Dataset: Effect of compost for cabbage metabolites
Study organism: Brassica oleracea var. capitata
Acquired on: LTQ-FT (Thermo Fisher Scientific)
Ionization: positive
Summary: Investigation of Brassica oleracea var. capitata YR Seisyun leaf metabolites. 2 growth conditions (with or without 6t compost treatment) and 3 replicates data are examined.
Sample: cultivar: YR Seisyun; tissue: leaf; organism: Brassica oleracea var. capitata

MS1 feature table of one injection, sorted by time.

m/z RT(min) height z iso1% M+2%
782.569 45.56 1.5e4 - - -
117.589 45.56 1.2e4 - - -
724.454 45.56 8.1e3 - - -
469.353 45.60 3.2e4 - - -
726.444 45.63 9.2e3 - - -
775.496 45.66 7.9e3 - - -
188.019 45.70 2.5e4 - - -
223.486 45.70 1.1e4 - - -
726.392 45.70 9.5e3 - - -
540.594 45.70 8.9e3 - - -
117.591 45.77 9.2e3 - - -
266.232 45.80 2.7e4 - - -
223.484 45.80 1.5e4 - - -
784.585 45.80 1.1e4 - - -
833.501 45.84 9.5e3 - - -
405.196 45.84 8.0e3 - - -
188.020 45.90 2.6e4 - - -
378.018 45.90 1.7e4 - - -
609.238 45.90 1.3e4 - - -
640.286 45.90 8.3e3 - - -
618.517 45.94 1.4e4 - - -
235.185 45.94 9.7e3 - - -
612.290 45.94 8.8e3 - - -
378.049 45.94 8.5e3 - - -
188.019 45.97 2.5e4 - - -
376.021 45.97 1.5e4 - - -
610.306 45.97 1.1e4 - - -
266.232 46.00 2.9e4 - - -
189.018 46.00 1.3e4 - - -
391.284 46.00 1.0e4 - - -
1119.765 46.00 7.5e3 - - -
308.000 46.04 2.8e4 - - -
1142.659 46.04 8.4e3 - - -
117.589 46.07 1.3e4 - - -
189.018 46.13 1.6e4 - - -
718.547 46.13 1.1e4 - - -
700.463 46.13 1.1e4 - - -
545.944 46.13 9.0e3 - - -
1021.767 46.17 8.0e3 - - -
658.416 46.20 2.0e4 - - -
694.453 46.20 1.0e4 - - -
631.395 46.23 7.6e3 - - -
380.038 46.26 2.4e4 - - -
811.401 46.26 1.9e4 - - -
253.086 46.26 1.0e4 - - -
853.496 46.26 1.0e4 - - -
376.021 46.30 1.1e4 - - -
378.018 46.30 1.1e4 - - -
697.480 46.30 8.7e3 - - -
598.490 46.30 8.3e3 - - -
562.320 46.30 7.5e3 - - -
540.927 46.30 7.2e3 - - -
818.413 46.33 1.7e4 - - -
1123.716 46.36 3.0e4 - - -
327.271 46.36 2.6e4 - - -
834.522 46.36 1.6e4 - - -
595.471 46.36 1.1e4 - - -
117.591 46.36 9.7e3 - - -
883.505 46.40 1.4e4 - - -
756.554 46.43 3.6e4 - - -
382.029 46.43 2.9e4 - - -
493.117 46.43 2.5e4 - - -
309.997 46.43 2.5e4 - - -
699.460 46.43 2.0e4 - - -
1140.577 46.43 1.0e4 - - -
304.646 46.43 9.7e3 - - -
559.364 46.43 8.8e3 - - -
1133.743 46.47 2.8e4 - - -
711.488 46.47 1.1e4 - - -
852.561 46.47 9.0e3 - - -
610.306 46.47 8.1e3 - - -
810.453 46.47 7.8e3 - - -
556.173 46.50 2.1e4 - - -
900.532 46.50 2.0e4 1 77 -
378.018 46.50 1.5e4 - - -
757.558 46.53 2.6e4 - - -
1101.634 46.53 1.1e4 - - -
304.636 46.53 1.0e4 - - -
391.284 46.53 8.1e3 - - -
188.017 46.56 2.0e4 - - -
1315.735 46.56 1.3e4 - - -
610.296 46.56 1.2e4 - - -
382.029 46.59 3.5e4 - - -
338.342 46.59 1.7e4 - - -
189.015 46.59 1.6e4 - - -
189.018 46.59 1.5e4 - - -
304.634 46.59 1.5e4 - - -
630.190 46.59 1.2e4 - - -
712.491 46.59 1.1e4 - - -
725.474 46.59 8.3e3 - - -
311.995 46.59 7.5e3 - - -
756.516 46.59 7.4e3 - - -
304.646 46.63 9.6e3 - - -
709.510 46.63 7.6e3 - - -
125.347 46.63 7.2e3 - - -
541.281 46.66 3.1e4 - - -
188.019 46.66 2.8e4 - - -
327.271 46.66 2.2e4 - - -
235.165 46.66 1.6e4 - - -
376.021 46.66 1.3e4 - - -
726.377 46.66 1.2e4 - - -
397.383 46.66 1.1e4 - - -
470.357 46.69 1.7e4 - - -
189.019 46.69 1.5e4 - - -
253.086 46.69 1.2e4 - - -
612.290 46.69 9.2e3 - - -
1121.731 46.72 1.2e4 - - -
1102.636 46.72 7.1e3 - - -
1104.707 46.75 1.4e4 - - -
309.997 46.79 2.5e4 - - -
189.017 46.79 1.4e4 - - -
249.206 46.79 1.2e4 - - -
598.491 46.82 9.0e3 - - -
740.523 46.88 1.9e4 - - -
697.480 46.88 7.8e3 - - -
811.877 46.88 7.5e3 - - -
308.000 46.91 3.3e4 - - -
327.271 46.91 2.9e4 - - -
188.019 46.91 2.4e4 - - -
726.442 46.91 1.6e4 - - -
810.938 46.91 1.2e4 - - -
1125.606 46.91 1.2e4 - - -
1124.722 46.95 2.5e4 - - -
378.019 46.95 1.4e4 - - -
1065.638 46.95 1.4e4 - - -
605.381 46.95 1.2e4 - - -
1134.746 46.95 1.1e4 - - -
694.453 46.95 9.9e3 - - -
958.646 46.95 8.9e3 - - -
1118.765 46.95 8.6e3 - - -
852.560 46.95 7.9e3 - - -
810.956 46.95 7.2e3 - - -
266.232 47.01 2.5e4 - - -
391.284 47.01 8.5e3 - - -
308.000 47.04 3.5e4 - - -
117.589 47.04 1.5e4 - - -
731.462 47.04 1.2e4 - - -
826.560 47.04 1.2e4 - - -
836.537 47.04 1.0e4 - - -
284.294 47.04 1.0e4 - - -
711.486 47.04 9.3e3 - - -
338.342 47.08 1.4e4 - - -
617.381 47.08 1.3e4 - - -
726.345 47.08 1.3e4 - - -
345.282 47.08 1.3e4 - - -
610.296 47.08 1.3e4 - - -
610.273 47.08 1.1e4 - - -
237.187 47.08 1.1e4 - - -
561.818 47.08 1.0e4 - - -
378.048 47.08 1.0e4 - - -
1318.759 47.08 9.5e3 - - -
379.044 47.11 1.2e4 - - -
1125.726 47.11 9.7e3 - - -
541.281 47.14 3.2e4 - - -
727.510 47.14 2.7e4 - - -
463.130 47.14 1.9e4 - - -
1495.831 47.14 1.6e4 - - -
189.018 47.14 1.5e4 - - -
700.463 47.14 1.1e4 - - -
382.029 47.17 2.7e4 - - -
378.018 47.17 1.5e4 - - -
671.464 47.17 1.3e4 - - -
381.035 47.20 4.6e4 - - -
696.468 47.20 1.1e4 - - -
223.479 47.27 1.7e4 - - -
756.516 47.27 9.2e3 - - -
1119.768 47.27 7.4e3 - - -
363.171 47.27 7.3e3 - - -
117.589 47.30 1.2e4 - - -
1102.614 47.30 1.1e4 - - -
703.212 47.30 9.2e3 - - -
382.029 47.33 2.8e4 - - -
188.019 47.33 2.7e4 - - -
1121.735 47.33 1.2e4 - - -
541.614 47.33 1.0e4 - - -
597.488 47.36 2.2e4 - - -
189.017 47.36 1.5e4 - - -
559.362 47.36 8.3e3 - - -
561.861 47.36 7.1e3 - - -
469.354 47.40 2.9e4 - - -
493.117 47.40 2.4e4 - - -
188.020 47.40 2.4e4 - - -
188.021 47.40 1.3e4 - - -
117.589 47.40 1.2e4 - - -
249.206 47.40 1.1e4 - - -
709.497 47.40 1.0e4 - - -
1318.760 47.43 1.1e4 - - -
709.512 47.43 8.9e3 - - -
117.591 47.43 8.1e3 - - -
540.928 47.43 7.2e3 - - -
610.296 47.46 1.2e4 - - -
497.111 47.46 1.1e4 - - -
852.561 47.46 8.4e3 - - -
630.191 47.49 1.3e4 - - -
851.546 47.49 1.3e4 - - -
378.018 47.52 1.4e4 - - -
1019.751 47.52 1.1e4 - - -
694.452 47.52 1.0e4 - - -
710.447 47.52 7.8e3 - - -
1125.603 47.55 1.4e4 - - -
562.328 47.55 7.7e3 - - -
224.186 47.55 7.1e3 - - -
308.000 47.58 3.3e4 - - -
1104.706 47.58 1.2e4 - - -
405.196 47.58 7.6e3 - - -
327.271 47.61 2.5e4 - - -
1101.633 47.61 1.3e4 - - -
1122.646 47.61 1.2e4 - - -
562.320 47.61 1.0e4 - - -
810.956 47.61 8.1e3 - - -
710.484 47.65 3.2e4 - - -
1124.722 47.65 3.0e4 - - -
376.022 47.65 2.0e4 - - -
304.641 47.65 1.8e4 - - -
189.018 47.65 1.7e4 - - -
345.282 47.65 1.4e4 - - -
1118.764 47.65 1.2e4 - - -
1124.538 47.65 1.1e4 - - -
376.051 47.65 1.0e4 - - -
609.238 47.65 9.7e3 - - -
382.029 47.68 2.8e4 - - -
378.018 47.68 1.5e4 - - -
310.310 47.68 1.3e4 - - -
1121.732 47.68 1.0e4 - - -
480.157 47.68 9.1e3 - - -
524.371 47.71 1.4e4 - - -
1102.638 47.71 1.0e4 - - -
709.447 47.74 1.2e4 - - -
634.452 47.74 1.1e4 - - -
377.049 47.74 7.3e3 - - -
379.029 47.77 1.7e4 - - -
1495.842 47.77 1.4e4 - - -
519.138 47.77 1.1e4 - - -
537.149 47.80 1.8e4 - - -
223.479 47.80 1.1e4 - - -
304.646 47.80 9.2e3 - - -
715.511 47.83 2.1e4 - - -
1102.619 47.83 1.1e4 - - -
345.281 47.83 1.0e4 - - -
380.038 47.86 2.1e4 - - -
631.397 47.86 1.5e4 - - -
826.559 47.86 1.1e4 - - -
610.305 47.86 8.2e3 - - -
726.471 47.86 8.2e3 - - -
710.471 47.86 7.7e3 - - -
1123.715 47.89 3.8e4 - - -
698.448 47.89 2.6e4 - - -
235.165 47.89 1.5e4 - - -
381.035 47.93 3.7e4 - - -
1101.613 47.93 1.5e4 - - -
712.491 47.93 1.1e4 - - -
1022.769 47.93 9.6e3 - - -
810.956 47.93 9.2e3 - - -
1315.746 47.93 9.1e3 - - -
709.467 47.96 9.8e3 - - -
188.019 47.99 2.5e4 - - -
811.401 47.99 1.7e4 - - -
235.165 47.99 1.5e4 - - -
726.377 47.99 1.4e4 - - -
345.282 47.99 1.3e4 - - -
608.267 47.99 8.2e3 - - -
724.454 47.99 7.3e3 - - -
382.029 48.02 3.2e4 - - -
353.268 48.02 2.5e4 - - -
986.605 48.02 1.7e4 - - -
376.021 48.02 1.3e4 - - -
693.421 48.05 3.5e4 - - -
710.448 48.05 3.0e4 - - -
641.271 48.05 1.4e4 - - -
249.206 48.05 1.0e4 - - -
327.271 48.08 2.9e4 - - -
1495.842 48.08 1.9e4 - - -
117.589 48.08 1.2e4 - - -
304.646 48.08 7.9e3 - - -
377.032 48.12 1.9e4 - - -
1101.766 48.12 1.3e4 - - -
1118.764 48.12 1.1e4 - - -
311.995 48.12 1.1e4 - - -
696.467 48.12 8.7e3 - - -
714.507 48.18 4.0e4 - - -
750.507 48.18 1.0e4 - - -
188.019 48.21 2.6e4 - - -
811.902 48.21 1.2e4 - - -
651.410 48.21 1.0e4 - - -
1139.616 48.21 8.4e3 - - -
308.000 48.24 3.0e4 - - -
686.447 48.24 2.7e4 - - -
189.019 48.24 1.3e4 - - -
358.275 48.24 8.7e3 - - -
378.052 48.24 7.0e3 - - -
377.049 48.28 7.7e3 - - -
1140.580 48.31 1.2e4 - - -
379.045 48.31 1.1e4 - - -
117.591 48.31 7.9e3 - - -
717.514 48.34 7.5e3 - - -
760.594 48.37 1.7e4 - - -
189.018 48.37 1.6e4 - - -
716.535 48.41 4.1e4 - - -
716.553 48.41 2.9e4 - - -
358.278 48.41 8.0e3 - - -
716.584 48.44 3.2e4 - - -
327.271 48.44 2.7e4 - - -
380.038 48.44 2.5e4 - - -
541.281 48.44 2.4e4 - - -
235.185 48.44 1.3e4 - - -
810.939 48.44 1.0e4 - - -
188.019 48.47 3.0e4 - - -
555.175 48.47 2.1e4 - - -
376.021 48.47 2.0e4 - - -
738.549 48.47 1.9e4 - - -
717.537 48.51 1.6e4 - - -
1432.129 48.51 1.3e4 1 98 -
726.345 48.51 1.1e4 - - -
405.197 48.51 8.3e3 - - -
1102.638 48.51 8.3e3 - - -
309.997 48.54 2.5e4 - - -
716.598 48.54 1.6e4 - - -
117.589 48.54 1.4e4 - - -
358.285 48.54 1.1e4 - - -
562.329 48.54 1.0e4 - - -
810.455 48.54 8.3e3 - - -
1139.730 48.54 7.4e3 - - -
304.646 48.54 7.2e3 - - -
379.034 48.57 1.7e4 - - -
628.172 48.57 1.1e4 - - -
727.349 48.57 9.0e3 - - -
266.232 48.61 2.0e4 - - -
382.029 48.64 3.2e4 1 22 -
698.448 48.64 2.7e4 1 42 -
1325.843 48.64 1.7e4 - - -
693.422 48.67 2.2e4 - - -
710.449 48.67 1.7e4 - - -
608.268 48.67 9.7e3 - - -
1125.760 48.67 7.9e3 - - -
309.997 48.70 2.2e4 - - -
715.511 48.70 1.3e4 - - -
1122.645 48.70 9.9e3 - - -
1118.795 48.70 9.8e3 - - -
1022.770 48.70 9.5e3 - - -
188.019 48.74 3.0e4 - - -
327.271 48.74 2.7e4 - - -
551.351 48.74 2.2e4 - - -
376.022 48.74 2.2e4 - - -
266.233 48.74 2.1e4 - - -
378.018 48.74 1.8e4 - - -
189.018 48.74 1.5e4 - - -
345.282 48.74 1.4e4 - - -
378.048 48.74 1.3e4 - - -
1118.763 48.74 9.8e3 - - -
663.411 48.74 9.4e3 - - -
1123.795 48.74 7.7e3 - - -
304.645 48.74 7.5e3 - - -
188.021 48.77 1.2e4 - - -
740.522 48.77 9.9e3 - - -
1168.697 48.77 9.7e3 - - -
1127.693 48.77 8.8e3 - - -
1120.694 48.80 7.1e3 - - -
1324.841 48.83 1.5e4 - - -
540.593 48.83 8.7e3 - - -
727.394 48.83 7.5e3 - - -
812.517 48.87 1.2e4 - - -
631.397 48.87 1.1e4 - - -
307.993 48.87 7.2e3 - - -
717.602 48.87 7.2e3 - - -
308.000 48.90 3.5e4 - - -
309.997 48.90 2.3e4 - - -
716.583 48.90 2.0e4 - - -
811.375 48.90 1.1e4 - - -
712.491 48.90 1.0e4 - - -
1104.705 48.90 1.0e4 - - -
540.936 48.93 7.3e3 - - -
609.270 48.96 2.3e4 - - -
377.037 48.96 1.9e4 - - -
235.165 48.96 1.7e4 - - -
189.015 48.96 1.6e4 - - -
381.035 48.99 4.6e4 - - -
382.029 48.99 3.3e4 - - -
710.471 48.99 1.3e4 - - -
1101.612 48.99 1.3e4 - - -
463.131 48.99 1.2e4 - - -
623.286 48.99 8.9e3 - - -
833.519 48.99 7.1e3 - - -
1124.721 49.09 3.4e4 - - -
630.191 49.09 1.5e4 - - -
378.018 49.09 1.3e4 - - -
345.282 49.09 1.2e4 - - -
608.392 49.12 9.8e3 - - -
309.997 49.15 2.3e4 - - -
235.165 49.15 2.1e4 - - -
377.047 49.15 1.3e4 - - -
363.181 49.15 7.8e3 - - -
327.271 49.25 2.7e4 - - -
189.018 49.25 1.7e4 - - -
1125.606 49.25 1.4e4 - - -
818.915 49.25 1.2e4 - - -
1125.762 49.25 9.8e3 - - -
850.251 49.25 9.2e3 - - -
726.479 49.25 7.1e3 - - -
117.589 49.28 1.2e4 - - -
496.117 49.28 9.6e3 - - -
